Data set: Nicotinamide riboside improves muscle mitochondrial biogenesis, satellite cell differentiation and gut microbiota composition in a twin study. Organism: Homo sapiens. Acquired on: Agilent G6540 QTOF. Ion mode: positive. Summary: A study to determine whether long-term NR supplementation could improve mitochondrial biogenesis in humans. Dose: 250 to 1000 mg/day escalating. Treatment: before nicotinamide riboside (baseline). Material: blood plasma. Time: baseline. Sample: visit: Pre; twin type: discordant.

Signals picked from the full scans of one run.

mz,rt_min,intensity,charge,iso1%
558.487,3.43,1.6e3,-,-
1012.069,3.43,1.5e3,-,-
708.349,3.43,1.1e3,-,-
710.346,3.43,1.1e3,-,-
636.415,3.43,1.1e3,-,-
228.197,3.43,1.0e3,-,-
488.550,3.43,9.7e2,-,-
943.290,3.43,9.3e2,-,-
408.627,3.43,8.4e2,-,-
989.143,3.43,7.0e2,-,-
968.211,3.43,6.9e2,-,-
91.966,3.43,6.7e2,-,-
706.350,3.43,6.7e2,-,-
1002.079,3.43,6.5e2,-,-
482.557,3.43,6.2e2,-,-
991.140,3.43,5.7e2,-,-
1014.066,3.43,5.1e2,-,-
333.300,3.43,3.9e2,-,-
174.125,3.43,3.8e2,-,-
410.623,3.44,1.8e3,-,-
412.620,3.44,1.6e3,-,-
484.556,3.44,1.5e3,-,-
486.553,3.44,1.3e3,-,-
562.483,3.44,1.1e3,-,-
922.361,3.44,1.0e3,-,-
190.823,3.44,9.3e2,-,-
564.477,3.44,5.1e2,-,-
227.033,3.44,4.8e2,-,-
634.417,3.45,1.0e3,-,-
266.753,3.45,7.0e2,-,-
191.056,3.45,6.2e2,-,-
632.422,3.45,5.2e2,-,-
260.071,3.45,5.1e2,-,-
414.618,3.46,8.4e2,-,-
71.037,3.48,7.6e2,-,-
297.242,3.51,6.0e2,-,-
905.424,3.51,4.2e2,-,-
393.056,3.53,6.7e2,-,-
55.989,3.53,5.0e2,-,-
225.034,3.54,1.3e3,-,-
1010.069,3.54,6.5e2,-,-
271.973,3.54,6.4e2,-,-
544.513,3.54,6.1e2,-,-
260.041,3.54,6.0e2,-,-
269.977,3.54,5.7e2,-,-
290.107,3.54,5.3e2,-,-
618.442,3.54,4.7e2,-,-
454.371,3.54,4.1e2,-,-
276.196,3.55,9.9e2,-,-
312.156,3.55,9.2e2,-,-
366.373,3.55,7.5e2,-,-
992.098,3.55,7.3e2,-,-
346.132,3.55,7.2e2,-,-
266.108,3.55,6.0e2,-,-
187.073,3.55,5.6e2,-,-
994.100,3.55,5.2e2,-,-
275.733,3.55,5.1e2,-,-
239.083,3.55,4.5e2,-,-
694.372,3.55,4.1e2,-,-
336.324,3.56,1.5e3,1,35
439.382,3.56,1.4e3,-,-
283.008,3.56,1.1e3,-,-
244.191,3.56,1.0e3,-,-
228.088,3.56,9.3e2,-,-
266.105,3.56,7.5e2,-,-
594.161,3.56,6.6e2,-,-
990.103,3.56,6.1e2,-,-
1012.069,3.56,5.3e2,-,-
172.852,3.56,5.3e2,-,-
334.310,3.56,5.2e2,-,-
546.508,3.56,4.9e2,-,-
369.384,3.56,4.8e2,-,-
616.448,3.56,4.8e2,-,-
381.341,3.56,4.6e2,-,-
1002.086,3.56,4.6e2,-,-
548.503,3.56,4.1e2,-,-
116.891,3.57,1.2e3,-,-
285.006,3.57,1.1e3,-,-
189.058,3.57,9.6e2,-,-
322.714,3.57,7.1e2,-,-
219.068,3.57,5.4e2,-,-
1006.074,3.57,5.2e2,-,-
760.581,3.57,5.0e2,-,-
768.305,3.57,4.9e2,-,-
338.143,3.57,4.9e2,-,-
672.523,3.57,4.9e2,-,-
435.180,3.57,4.6e2,-,-
111.091,3.57,4.5e2,-,-
1004.079,3.57,3.9e2,-,-
435.273,3.57,3.9e2,-,-
258.103,3.57,3.8e2,-,-
496.340,3.59,1.3e3,-,-
320.716,3.59,8.7e2,-,-
470.579,3.59,8.1e2,-,-
468.582,3.59,7.8e2,-,-
396.646,3.59,6.7e2,-,-
547.396,3.59,6.3e2,-,-
364.143,3.59,6.2e2,-,-
615.089,3.59,6.1e2,-,-
453.395,3.59,5.9e2,-,-
